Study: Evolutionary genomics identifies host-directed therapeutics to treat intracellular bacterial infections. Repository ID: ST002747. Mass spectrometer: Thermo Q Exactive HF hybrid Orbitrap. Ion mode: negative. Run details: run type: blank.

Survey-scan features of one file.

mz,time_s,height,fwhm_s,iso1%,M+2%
257.239,289,8.2e4,3,-,-
435.315,289,8.0e4,3,-,-
404.310,289,7.8e4,3,-,-
338.197,289,6.8e4,12,-,-
584.300,289,1.1e5,4,-,-
761.518,289,9.7e4,9,-,-
658.401,289,6.8e4,6,-,-
421.330,290,1.4e5,4,-,-
515.390,290,2.0e5,6,-,-
798.368,290,1.2e5,7,-,-
503.334,290,9.5e4,3,-,-
786.531,290,9.8e4,6,-,-
375.179,290,7.2e4,18,-,-
760.515,291,1.8e5,11,-,-
530.370,291,8.0e4,8,-,-
223.028,291,1.5e5,3,-,-
748.515,291,1.0e5,6,-,-
239.060,291,9.5e4,3,-,-
894.208,292,2.0e5,4,76,78
814.563,292,7.6e4,8,-,-
667.515,293,2.7e5,7,-,-
1096.277,293,1.7e5,3,-,-
717.249,293,1.1e5,3,-,-
827.359,293,7.8e4,3,-,-
747.520,293,7.6e4,2,-,-
764.362,293,2.9e5,4,42,-
817.294,293,1.7e5,4,-,-
516.393,293,7.8e4,3,-,-
574.415,293,2.8e5,4,-,-
699.498,293,7.3e4,7,-,-
434.309,294,1.4e5,4,-,-
788.328,294,9.2e4,4,-,-
301.789,294,1.9e5,2,-,-
868.291,294,7.0e4,2,-,-
455.014,294,8.2e4,13,-,-
668.518,294,7.0e4,6,-,-
737.330,295,1.9e5,4,35,-
754.341,295,1.0e5,3,-,-
575.418,295,1.2e5,3,-,-
758.321,295,8.3e4,3,-,-
676.338,295,7.0e4,3,-,-
756.321,295,1.0e5,3,-,-
740.326,295,8.4e4,3,-,-
770.337,295,1.6e5,3,44,-
757.317,296,1.9e5,3,-,-
529.387,297,7.4e4,9,-,-
696.300,298,1.2e5,4,31,-
854.292,298,2.6e5,4,40,-
393.172,298,8.1e4,10,-,-
726.311,298,9.1e4,3,-,-
729.285,299,1.2e5,3,-,-
331.000,299,7.9e4,14,-,-
755.301,299,2.0e5,3,33,-
387.026,299,9.0e4,11,-,-
678.289,299,1.0e5,4,-,-
734.352,300,8.0e4,4,-,-
745.281,300,7.4e4,4,-,-
443.338,301,7.0e4,18,-,-
388.279,302,9.7e4,8,-,-
624.413,302,8.6e4,2,-,-
749.573,302,7.4e4,3,-,-
954.284,302,1.0e5,6,-,-
764.557,303,9.1e4,4,-,-
374.273,303,8.2e4,11,-,-
843.587,303,1.1e5,5,49,-
911.573,303,1.1e5,3,-,-
680.305,303,2.2e5,4,-,-
829.571,303,1.0e5,5,-,-
687.544,303,8.1e4,4,70,104
623.489,303,7.5e4,4,-,-
785.347,304,8.3e4,2,-,-
704.557,304,6.9e4,18,-,-
681.283,304,3.0e5,3,22,-
682.572,304,8.0e4,17,-,-
871.384,304,7.6e4,5,-,-
560.436,304,1.2e5,3,-,-
266.151,304,9.1e4,4,-,-
446.357,305,9.1e4,7,-,-
301.788,306,1.4e5,10,-,-
390.294,306,1.3e5,3,-,-
359.153,306,1.0e5,5,-,-
460.330,306,7.7e4,6,-,-
834.305,306,7.5e4,2,-,-
533.407,306,7.3e4,3,-,-
633.344,306,1.6e5,16,-,-
887.568,306,1.1e5,5,-,-
325.016,306,9.8e4,2,-,-
575.410,306,7.7e4,3,-,-
727.390,306,1.5e5,5,47,-
550.314,306,1.2e5,4,-,-
612.395,306,1.2e5,6,-,-
780.568,306,1.1e5,8,-,-
622.262,306,1.1e5,4,-,-
340.203,306,7.6e4,10,-,-
395.389,306,7.3e4,4,-,-
445.369,306,6.9e4,3,-,-
310.202,307,2.8e5,4,-,-
696.428,307,2.4e5,4,-,-
586.328,307,1.9e5,4,-,-
508.374,307,1.3e5,6,-,-
